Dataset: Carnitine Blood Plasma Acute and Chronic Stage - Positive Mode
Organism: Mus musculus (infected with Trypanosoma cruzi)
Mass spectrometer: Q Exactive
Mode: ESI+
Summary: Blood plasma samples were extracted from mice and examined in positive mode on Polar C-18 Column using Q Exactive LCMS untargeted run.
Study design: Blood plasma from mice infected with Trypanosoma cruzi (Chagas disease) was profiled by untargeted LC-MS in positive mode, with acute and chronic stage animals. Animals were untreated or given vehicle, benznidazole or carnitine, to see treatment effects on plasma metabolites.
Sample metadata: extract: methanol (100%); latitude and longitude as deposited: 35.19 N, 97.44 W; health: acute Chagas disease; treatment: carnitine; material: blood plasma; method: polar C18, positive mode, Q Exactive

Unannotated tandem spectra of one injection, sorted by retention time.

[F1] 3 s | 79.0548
79.0548 <999> 53.0394 <292> 77.0392 <71> 51.0237 <60> 71.0713 <20> 50.0160 <17> 52.0192 <9>

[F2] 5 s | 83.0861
55.0550 <999> 83.0860 <84> 53.0393 <48>

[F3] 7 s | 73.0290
55.0550 <999> 73.0290 <758> 55.0187 <63> 53.0393 <54> 58.0421 <47>

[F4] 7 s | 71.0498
71.0498 <999> 53.0394 <172> 62.3518 <18> 51.2092 <18> 55.4448 <18>

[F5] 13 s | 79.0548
56.9655 <999> 74.9382 <586> 57.9356 <459> 79.0547 <446> 72.9377 <324> 67.5106 <265> 53.0394 <188> 76.5158 <137>
73.9382 <133> 71.0696 <42> 68.0080 <37> 71.0734 <34> 77.0389 <34> 60.9871 <33>

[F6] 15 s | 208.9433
90.9771 <999>

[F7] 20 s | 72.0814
55.0550 <999> 72.0814 <710> 57.0581 <273> 53.0394 <50> 56.0502 <45>

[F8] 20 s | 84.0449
84.0449 <999> 56.0502 <222>

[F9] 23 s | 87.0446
87.0445 <999> 69.0340 <143> 59.0498 <104> 70.0374 <27> 70.0658 <18>

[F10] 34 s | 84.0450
84.0449 <999> 56.0502 <198> 72.0284 <11>

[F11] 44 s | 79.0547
56.9655 <999> 63.9984 <759> 79.0548 <500> 61.0115 <234> 67.5105 <148> 53.0394 <129> 76.5157 <94> 58.5052 <35>
62.0192 <31> 62.9905 <29> 77.0133 <25> 77.0393 <21>

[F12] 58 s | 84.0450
84.0449 <999> 56.0502 <206> 72.0285 <11>

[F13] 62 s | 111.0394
88.0047 <999> 97.0099 <559> 83.0607 <41> 106.0152 <37> 56.9656 <34> 77.0135 <33> 87.0047 <33> 78.9994 <24>
55.0549 <21>

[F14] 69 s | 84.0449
84.0449 <999> 56.0502 <193> 72.0286 <16>

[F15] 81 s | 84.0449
84.0449 <999> 56.0502 <196> 72.0285 <14>

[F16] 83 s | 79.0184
56.9655 <999> 67.5105 <154> 79.0221 <129> 63.9984 <78> 76.5157 <63> 58.5053 <52> 61.0114 <37> 79.0183 <28>

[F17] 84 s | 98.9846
98.9845 <999> 87.0045 <393> 88.0046 <102> 72.9377 <69> 77.9993 <56> 97.0099 <53> 96.0098 <38> 90.9481 <31>
56.9655 <26> 71.0498 <23> 55.9351 <10>

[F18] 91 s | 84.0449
84.0449 <999> 56.0502 <188> 72.0285 <11>

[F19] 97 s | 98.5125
87.0045 <999> 56.9656 <304> 72.9377 <138> 77.9994 <137> 96.0096 <101> 90.9482 <95> 70.0658 <44> 71.0499 <22>

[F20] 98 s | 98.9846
98.9846 <999> 87.0045 <396> 88.0047 <104> 72.9377 <56> 97.0100 <51> 77.9993 <45> 96.0097 <45> 90.9481 <33>
56.9654 <25> 71.0497 <23> 55.9352 <9>

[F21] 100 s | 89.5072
87.0045 <999> 72.9377 <263> 77.9993 <136> 72.0814 <111> 55.9351 <44> 71.9301 <24> 72.0449 <23>

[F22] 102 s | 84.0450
84.0449 <999> 56.0502 <194> 72.0285 <11>

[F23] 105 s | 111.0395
88.0047 <999> 97.0099 <601> 56.9656 <55> 83.0609 <39> 106.0151 <29> 78.9993 <29> 77.0135 <25> 83.0498 <22>

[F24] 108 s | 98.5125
87.0045 <999> 56.9655 <284> 72.9377 <126> 77.9993 <112> 90.9481 <88> 96.0096 <79> 70.0657 <29> 71.0498 <26>

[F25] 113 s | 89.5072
87.0045 <999> 72.9377 <249> 77.9993 <142> 72.0813 <111> 55.9351 <44> 72.0451 <29> 71.9298 <24>

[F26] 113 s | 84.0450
84.0449 <999> 56.0502 <201> 72.0285 <11>

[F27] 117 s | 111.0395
88.0047 <999> 97.0099 <599> 87.0044 <39> 56.9655 <38> 77.0134 <37> 106.0151 <31> 83.0608 <30> 55.0550 <22>
83.0497 <20>

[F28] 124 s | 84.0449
84.0449 <999> 56.0502 <190> 72.0285 <9>

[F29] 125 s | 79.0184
56.9655 <999> 67.5105 <175> 76.5156 <103> 63.9984 <73> 79.0224 <63> 79.0183 <52> 58.5053 <43> 70.7017 <20>

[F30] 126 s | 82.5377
71.0297 <999> 80.0349 <202> 56.9656 <105> 55.0550 <91> 62.0245 <77>
